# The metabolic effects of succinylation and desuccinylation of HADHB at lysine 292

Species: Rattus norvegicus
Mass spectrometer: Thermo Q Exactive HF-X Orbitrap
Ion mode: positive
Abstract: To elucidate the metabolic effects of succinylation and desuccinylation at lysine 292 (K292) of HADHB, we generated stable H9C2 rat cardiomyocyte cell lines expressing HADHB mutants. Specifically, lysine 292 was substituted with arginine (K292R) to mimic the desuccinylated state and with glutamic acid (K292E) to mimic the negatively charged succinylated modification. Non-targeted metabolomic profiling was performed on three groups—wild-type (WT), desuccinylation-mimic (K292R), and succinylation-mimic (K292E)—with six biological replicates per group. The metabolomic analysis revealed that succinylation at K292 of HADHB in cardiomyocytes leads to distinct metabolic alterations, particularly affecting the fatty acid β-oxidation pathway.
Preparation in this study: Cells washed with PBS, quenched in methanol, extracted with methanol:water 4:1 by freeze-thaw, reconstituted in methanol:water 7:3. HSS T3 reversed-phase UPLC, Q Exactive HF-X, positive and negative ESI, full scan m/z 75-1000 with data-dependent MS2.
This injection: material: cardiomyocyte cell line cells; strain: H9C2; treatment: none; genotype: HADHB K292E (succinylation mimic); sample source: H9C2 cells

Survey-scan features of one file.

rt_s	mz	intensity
143	146.980	1.2e6
143	210.010	1.1e6
143	181.122	9.9e5
143	142.086	9.6e5
143	124.039	1.4e6
143	85.065	1.1e6
143	394.134	9.0e5
143	138.055	8.5e5
143	156.138	8.2e5
143	186.076	6.8e5
143	85.085	6.4e5
144	293.183	3.5e6
144	676.334	2.8e6
144	362.942	2.5e6
144	494.944	2.1e6
144	494.713	1.6e6
144	419.316	1.3e6
144	353.200	1.2e6
144	227.061	8.6e5
144	80.948	8.6e5
144	226.097	8.1e5
144	129.066	8.0e5
144	728.391	7.7e5
144	115.039	7.3e5
144	371.101	6.5e5
145	261.144	3.1e6
145	651.072	2.6e6
145	513.937	2.2e6
145	676.588	2.0e6
145	650.823	1.8e6
145	271.156	1.8e6
145	381.526	1.5e6
145	428.746	1.4e6
145	217.180	1.0e6
146	362.689	3.3e6
146	497.276	2.2e6
146	333.546	2.0e6
146	251.665	1.0e6
146	83.050	1.0e6
146	526.476	9.9e5
146	657.838	9.6e5
146	526.677	9.3e5
146	155.993	8.7e5
146	274.176	8.0e5
146	219.080	5.6e6
146	571.290	2.0e6
146	266.841	1.3e6
146	338.698	1.2e6
146	350.212	1.2e6
146	355.042	9.6e5
146	391.285	7.0e5
146	447.346	6.5e5
146	206.147	6.4e5
147	901.391	2.5e6
147	571.537	1.6e6
147	590.715	1.2e6
147	251.000	9.9e5
147	239.090	8.5e5
147	197.128	7.7e5
147	137.096	6.3e5
148	307.697	2.1e6
148	442.146	2.1e6
148	241.172	1.8e6
148	590.307	1.2e6
148	423.730	1.2e6
148	363.217	1.1e6
148	451.198	1.0e6
148	407.716	6.3e5
148	508.207	6.0e5
149	395.208	2.2e6
149	221.129	2.1e6
149	260.152	1.4e6
149	789.408	1.1e6
149	221.577	2.0e6
149	295.095	1.9e6
149	208.991	7.7e5
149	298.379	6.2e5
150	288.164	7.6e6
150	217.154	2.1e6
150	267.135	1.4e6
150	213.983	1.3e6
150	379.210	1.0e6
150	862.669	9.3e5
150	275.160	9.0e5
150	124.059	8.2e5
150	135.102	7.6e5
151	295.173	2.7e6
151	368.866	2.1e6
151	255.090	1.3e6
151	310.177	1.1e6
151	862.425	9.1e5
151	405.009	8.5e5
151	245.187	8.3e5
151	313.722	7.4e5
151	156.139	6.0e5
152	338.218	1.8e6
152	309.925	1.3e6
152	274.165	8.1e5
152	223.883	6.8e5
152	299.700	2.5e6
